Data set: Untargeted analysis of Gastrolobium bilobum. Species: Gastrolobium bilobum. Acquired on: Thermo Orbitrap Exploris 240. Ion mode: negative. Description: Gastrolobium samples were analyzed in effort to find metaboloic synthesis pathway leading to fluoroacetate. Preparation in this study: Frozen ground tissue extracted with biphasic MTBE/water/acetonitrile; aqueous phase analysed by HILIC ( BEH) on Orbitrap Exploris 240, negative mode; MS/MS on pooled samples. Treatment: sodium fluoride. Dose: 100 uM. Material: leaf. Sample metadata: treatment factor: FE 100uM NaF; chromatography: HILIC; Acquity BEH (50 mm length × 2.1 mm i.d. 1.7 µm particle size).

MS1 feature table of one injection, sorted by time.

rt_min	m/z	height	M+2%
1.42	404.8465	5.4e4	-
1.42	287.0903	5.1e5	-
1.42	365.1064	1.8e5	-
1.42	340.8365	1.4e5	-
1.42	141.8681	1.4e5	-
1.42	253.0313	1.3e5	-
1.42	408.8233	7.6e4	-
1.43	297.1191	6.5e5	-
1.43	185.8656	1.7e5	-
1.43	245.9842	1.4e5	-
1.43	172.8303	9.0e4	-
1.43	224.9088	8.9e4	-
1.43	168.8362	8.5e4	-
1.43	143.8652	8.0e4	-
1.43	388.8411	6.4e4	-
1.43	364.8724	6.3e4	-
1.43	197.8523	5.4e4	-
1.43	93.0079	5.2e5	-
1.43	335.1250	9.0e4	-
1.43	427.1849	8.8e4	-
1.43	153.9000	5.9e4	-
1.43	174.8650	5.6e4	-
1.43	191.8551	3.4e5	-
1.43	172.8679	2.4e5	-
1.43	155.8741	1.6e5	-
1.43	157.8718	1.2e5	-
1.43	182.8967	1.1e5	-
1.43	265.0680	6.9e4	-
1.43	128.8781	6.4e4	-
1.43	178.8152	5.2e4	-
1.43	170.8708	3.3e5	-
1.43	386.8413	3.1e5	-
1.43	197.8898	2.7e5	-
1.43	258.9159	2.0e5	-
1.43	421.1652	1.4e5	-
1.43	158.8467	1.2e5	-
1.43	166.8332	1.1e5	-
1.43	376.8125	1.0e5	-
1.43	423.1719	8.9e4	-
1.43	425.1786	8.1e4	-
1.43	257.8192	7.8e4	-
1.43	248.8870	5.3e4	-
1.44	180.8996	3.1e5	-
1.44	170.8333	1.4e5	-
1.44	263.0674	1.1e5	-
1.44	224.8035	8.4e4	-
1.44	68.9958	1.1e5	-
1.44	326.9033	6.4e4	-
1.44	468.2088	1.3e5	-
1.44	451.2186	9.6e4	-
1.44	326.1093	1.2e5	-
1.44	299.0903	6.2e4	-
1.45	309.1193	1.1e5	-
1.45	429.1768	9.3e4	-
1.45	345.0958	3.6e5	-
1.45	171.0663	2.2e5	-
1.45	478.1571	5.4e4	-
1.45	495.1468	5.2e4	-
1.45	69.2408	2.2e5	-
1.45	147.0663	1.6e5	-
1.45	103.0037	1.4e5	-
1.45	423.1121	1.2e5	-
1.45	403.1147	1.1e5	-
1.45	118.0227	6.1e4	-
1.46	355.1247	3.0e5	-
1.46	687.1606	3.8e5	-
1.46	347.0926	1.2e5	-
1.46	182.9845	9.6e4	-
1.46	691.1488	5.8e4	-
1.47	385.1467	9.6e4	-
1.47	342.1042	7.5e4	-
1.47	273.0254	2.4e5	-
1.47	112.9876	1.4e5	-
1.47	381.1153	8.9e4	-
1.47	364.1253	7.5e4	-
1.47	162.0230	5.2e4	-
1.47	356.0568	6.7e4	-
1.47	385.1141	6.4e4	-
1.47	191.0197	3.6e5	-
1.47	175.9419	5.3e4	-
1.48	659.1384	5.7e5	37
1.48	669.1672	2.9e5	-
1.48	355.1036	2.8e5	-
1.48	69.2409	2.4e5	-
1.48	164.0298	1.6e5	-
1.48	343.1400	1.2e5	-
1.48	223.0645	6.0e4	-
1.48	737.1540	5.3e4	-
1.48	175.0612	1.9e5	-
1.48	69.3524	6.1e4	-
1.48	187.0976	5.4e4	-
1.48	388.0920	3.7e5	-
1.48	175.0248	1.1e5	-
1.48	190.0357	8.0e4	-
1.48	363.0699	6.6e4	-
1.48	220.0181	5.3e4	-
1.49	371.1018	2.3e5	-
1.49	361.0730	1.0e5	-
1.49	192.0700	7.1e4	-
1.49	269.0315	4.5e5	-
